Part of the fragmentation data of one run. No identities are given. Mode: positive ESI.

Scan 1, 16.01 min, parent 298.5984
strong (>30%): 105.096 252.959 268.178
medium (5-30%): 270.204

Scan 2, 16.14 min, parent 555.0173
strong (>30%): 519.421 520.362
medium (5-30%): 313.137 314.125 371.191 461.345 462.354 471.151 471.328 479.313 509.321 511.201 521.300 536.409 537.290 538.301 539.301
weak (<5%): 326.321 327.142 487.236 493.232 497.329 535.471

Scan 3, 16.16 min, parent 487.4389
strong (>30%): 264.066 305.103 429.232 441.199 443.258 469.318 471.283 485.351
medium (5-30%): 153.928 245.166 249.303 261.153 275.111 311.266 315.112 339.079 352.853 367.244 397.168 415.184 419.103 429.422 430.271 431.251 437.416 440.370 467.439 468.354

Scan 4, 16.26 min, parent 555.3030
strong (>30%): 519.368
medium (5-30%): 255.111 273.153 298.357 301.051 310.246 311.271 313.133 327.129 371.123 371.252 461.301 465.281 471.347 473.372 489.227 495.195 509.259 510.409 511.207 512.184 520.322 521.282 536.444 537.292 537.554 539.325 553.368

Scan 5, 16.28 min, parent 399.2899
strong (>30%): 199.031 299.160 311.266 341.182 379.239
medium (5-30%): 135.147 212.133 217.063 224.968 242.053 245.186 255.017 266.776 271.150 283.225 287.071 313.865 326.272 327.179 333.007 335.221 339.278 342.057 355.072 367.129 381.365 382.232 383.344

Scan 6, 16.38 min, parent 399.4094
strong (>30%): 199.021 296.338 299.086 311.286 329.985 341.221 355.267
medium (5-30%): 217.048 230.846 243.157 279.272 281.220 283.190 285.116 287.166 288.214 300.079 332.803 339.166 343.186 349.237 352.262 353.162 354.329 363.141 380.313 381.062 381.260

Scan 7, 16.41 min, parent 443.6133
strong (>30%): 213.238 261.100 275.808 306.968 311.305 357.072 367.301 376.853 384.214 385.231 386.300 399.159 414.023 425.259 426.264 427.340
medium (5-30%): 145.106 174.140 191.810 273.741 275.046 306.745 308.824 317.228 379.204 387.252 424.089 441.277

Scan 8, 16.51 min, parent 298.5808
strong (>30%): 186.210 199.147 238.178 258.991 263.959 270.334 279.146
medium (5-30%): 230.865 238.802

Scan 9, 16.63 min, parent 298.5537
strong (>30%): 113.050 186.147 245.053 252.085
medium (5-30%): 116.083 251.073 269.332 270.324
weak (<5%): 237.104 268.229

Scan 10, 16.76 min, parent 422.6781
strong (>30%): 336.265 337.266
medium (5-30%): 134.090 148.070 322.161 338.313 350.294 351.286 377.325
weak (<5%): 296.109 365.171

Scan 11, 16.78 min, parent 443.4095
strong (>30%): 261.107 271.214 357.085 383.184 385.200 387.266 395.390 397.261 399.082 399.259 424.229 425.331 426.252 427.055
medium (5-30%): 131.082 191.116 241.211 274.778 306.860 309.256 317.207 323.114 331.201 361.224 374.460 382.234 398.066 441.367

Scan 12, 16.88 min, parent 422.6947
strong (>30%): 336.246 337.237
medium (5-30%): 134.115 148.121 322.323 338.249 350.303 351.279 377.287
weak (<5%): 323.174

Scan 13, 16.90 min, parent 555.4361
strong (>30%): 283.154 327.164 371.094 421.866 511.171 512.296 536.433 537.264 537.534 538.321 539.329 540.208
medium (5-30%): 199.051 221.066 275.928 310.261 317.183 385.661 420.774 471.776 473.256 486.859 495.251 497.332 509.148 509.451 513.151 535.353

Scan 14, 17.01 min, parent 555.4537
strong (>30%): 327.182 371.177 509.328 511.204 536.431 537.452 538.195 539.162 539.336
medium (5-30%): 177.013 229.052 283.335 297.163 300.365 341.167 413.866 449.384 467.400 472.231 487.979 493.241 497.101 510.200 512.241 535.169 537.020 538.653 553.278

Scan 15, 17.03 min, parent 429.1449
strong (>30%): 309.277 311.290
medium (5-30%): 260.804 261.086 310.338 324.305 366.898 367.222 371.180 372.191 385.320 386.240 409.254 410.259 411.305 412.229 413.122 427.205
weak (<5%): 217.118 219.959 251.137 277.216 315.136 343.061 343.677 355.233 359.053 363.777

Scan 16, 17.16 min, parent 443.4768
strong (>30%): 261.141 306.759 385.180 399.196
medium (5-30%): 226.862 228.022 274.807 309.242 311.303 315.092 325.220 342.152 351.116 359.164 367.303 379.992 384.363 398.406 400.261 409.058 415.244 423.335 424.112 424.318 425.147 426.264 427.293 441.344

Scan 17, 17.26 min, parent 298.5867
strong (>30%): 180.991 239.303 250.803 252.052 268.299
medium (5-30%): 142.897 231.209
weak (<5%): 215.048

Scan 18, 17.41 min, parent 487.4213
strong (>30%): 264.127 305.083 429.267 441.278 469.201 470.248 485.334
medium (5-30%): 148.943 162.171 229.066 258.943 315.127 329.104 352.733 357.109 383.059 404.216 418.053 427.135 430.362 437.471 442.111 443.339 452.447 457.192 467.469 468.212 471.220

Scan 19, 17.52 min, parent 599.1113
strong (>30%): 337.131 342.397 371.197 373.116 415.186 423.217 446.366 447.741 449.272 450.814 463.791 467.161 485.303 493.135 507.303 511.210 523.284 530.680 531.586 552.829 555.243 579.331 580.330 581.336 581.559 582.451 583.294 597.191

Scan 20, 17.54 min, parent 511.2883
strong (>30%): 256.197 283.174 327.208 442.755 465.304 467.229 493.300 495.297
medium (5-30%): 177.048 226.905 243.209 315.303 342.142 351.254 371.104 397.347 424.309 425.136 443.094 449.202 459.455 463.263 464.286 464.858 465.736 466.280 492.270 494.320

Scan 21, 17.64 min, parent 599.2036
strong (>30%): 343.175 415.173 485.319 495.332 510.812 551.507 552.175 554.273 555.180 571.928 579.473 580.540 581.282 583.343
medium (5-30%): 311.108 367.209 430.857 499.343 512.051 515.216 517.432 530.776 537.235 553.749 580.208 581.641 582.396 591.521

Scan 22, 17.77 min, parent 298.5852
strong (>30%): 138.116 179.053 239.029 253.116 256.147 281.202
medium (5-30%): 131.083 140.022 282.333

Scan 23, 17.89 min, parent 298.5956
strong (>30%): 156.147 211.132 242.053 251.919 268.277 271.116 275.053 275.773 278.803 280.304
medium (5-30%): 111.084 121.084 136.116 158.115 213.188 219.053 224.897 235.021 238.147 239.178 240.223 251.085 263.149 269.147 281.052

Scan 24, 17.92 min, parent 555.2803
strong (>30%): 535.385 536.393 536.594 537.327 538.359 539.191 553.195
medium (5-30%): 310.053 371.203 475.188 476.283 493.149 494.157 507.480 511.155 512.211 513.111 513.399 513.930 514.257 529.051 530.751 532.437 533.667 535.870 537.550 539.392 545.411

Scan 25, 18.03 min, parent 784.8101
strong (>30%): 477.116 530.085 549.211 550.474 598.441 605.273 621.741 623.334 719.287 719.594 722.490 723.566 723.840 737.012 737.253 739.382 740.592 741.154 744.148 747.509 749.142 758.779 762.012 763.323 765.266 765.983 779.743 782.643

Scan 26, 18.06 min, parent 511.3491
strong (>30%): 327.176 371.245 373.159 404.927 431.244 433.321 464.117 465.362 471.177 475.142 490.226 490.748 492.270 492.991 493.528 495.351 509.594
medium (5-30%): 235.178 273.772 301.148 326.210 413.116 437.190 467.125 478.118 491.702 494.385 507.303

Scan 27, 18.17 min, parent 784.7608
strong (>30%): 369.178 502.210 504.301 522.178 557.303 644.412 645.147 699.835 702.178 710.728 719.852 721.402 737.165 738.041 739.280 746.725 747.326 754.710 764.353 764.785 765.464 765.902 766.202 768.572 779.612
medium (5-30%): 396.710 679.085 761.116

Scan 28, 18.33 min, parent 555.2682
strong (>30%): 177.042 317.897 384.116 385.854 396.772 442.058 454.974 474.326 475.099 476.066 479.197 494.935 505.397 514.085 514.522 515.125 518.803 531.797 532.919 533.259 534.861 535.396 536.582 536.885 537.271 538.206 538.583 538.963

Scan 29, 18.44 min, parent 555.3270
strong (>30%): 245.772 361.022 361.790 372.309 376.428 433.212 455.228 457.721 474.337 474.936 475.260 493.926 496.052 496.981 511.241 512.240 525.614 529.182 530.268 532.860 534.138 536.581 537.155 538.141 539.348 544.240 547.120 553.818

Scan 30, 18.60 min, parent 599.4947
strong (>30%): 361.928 400.209 405.140 511.185 518.221 532.491 537.201 552.052 554.712 555.010 555.229 555.953 556.195 560.624 568.672 569.401 571.238 573.458 577.679 578.382 578.959 579.667 579.951 580.597 581.200 583.650 589.354 592.057

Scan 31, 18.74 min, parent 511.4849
strong (>30%): 428.244 467.147 477.678 483.342 484.020 485.138 486.769 491.886 492.398 493.413
medium (5-30%): 257.023 420.948 427.991 445.241 445.776 451.553 467.548 470.741 473.212 480.991 489.770 491.273 492.736 493.713 494.219 494.529 496.273 498.343

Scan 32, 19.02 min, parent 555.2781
strong (>30%): 259.033 330.717 362.825 378.367 423.197 433.125 445.993 454.985 461.866 477.964 491.267 491.810 492.948 493.724 498.245 508.651 508.789 509.608 511.166 520.334 522.510 525.495 526.047 533.349 536.905 538.245 539.011 544.960

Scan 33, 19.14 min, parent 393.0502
strong (>30%): 148.990 268.136 279.055
medium (5-30%): 109.053 158.053 167.015 181.022 199.115 211.106 223.119 225.046 249.119 251.168 259.842 267.123 269.306 269.928 277.198 278.125 293.084 333.053 335.338 352.180 362.744 364.334 372.429 375.991 377.334

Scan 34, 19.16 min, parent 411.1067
strong (>30%): 156.959 165.209 191.834 251.209 259.293 267.164 285.211 293.228 317.928 319.179 327.199 331.023 341.263 367.084 391.180 393.383
medium (5-30%): 155.102 161.087 199.053 216.990 284.209 335.085 348.775 354.209 370.083 375.240 383.866 391.712

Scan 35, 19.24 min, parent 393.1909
strong (>30%): 268.106 269.172
medium (5-30%): 112.929 142.991 170.991 179.022 199.048 209.085 211.087 227.040 235.897 241.091 266.169 282.240 321.116 330.054 335.678 345.211 349.212 353.181 365.147 369.022 374.060 375.149 375.354 376.203 377.358 385.740

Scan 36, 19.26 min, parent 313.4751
strong (>30%): 109.150 199.241
medium (5-30%): 103.116 111.084 122.970 139.059 157.147 163.134 205.116 213.179 239.084 245.084 246.834 251.028 253.099 258.147 267.178 267.866 271.147 273.116 284.178 285.198 287.128 289.773 293.022 293.709 296.303 297.146

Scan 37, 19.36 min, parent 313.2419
strong (>30%): 119.115 151.045 177.053 226.209 236.273 267.182 271.084 283.116 292.088 295.142
medium (5-30%): 103.053 161.056 173.084 184.084 189.147 199.960 201.084 202.053 211.959 212.216 213.084 225.084 227.245 247.834 252.178 291.863 296.302 311.273

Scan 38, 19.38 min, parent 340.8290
strong (>30%): 137.116 247.153 249.209 285.231 293.333 293.831 295.892 298.974 311.803 317.835 321.835 323.815
medium (5-30%): 163.084 183.084 193.022 229.147 241.178 253.961 266.210 275.740 277.243 283.084 294.678 297.103 297.834 300.927 310.799 321.146

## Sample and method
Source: Fungi
Mass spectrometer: amaZon X
Preparation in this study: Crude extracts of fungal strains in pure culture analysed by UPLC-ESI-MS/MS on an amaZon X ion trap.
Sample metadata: method: UPLC-ESI-MS/MS, amaZon X; setting: root endosphere isolate; material: crude extract of pure fungal culture
Project: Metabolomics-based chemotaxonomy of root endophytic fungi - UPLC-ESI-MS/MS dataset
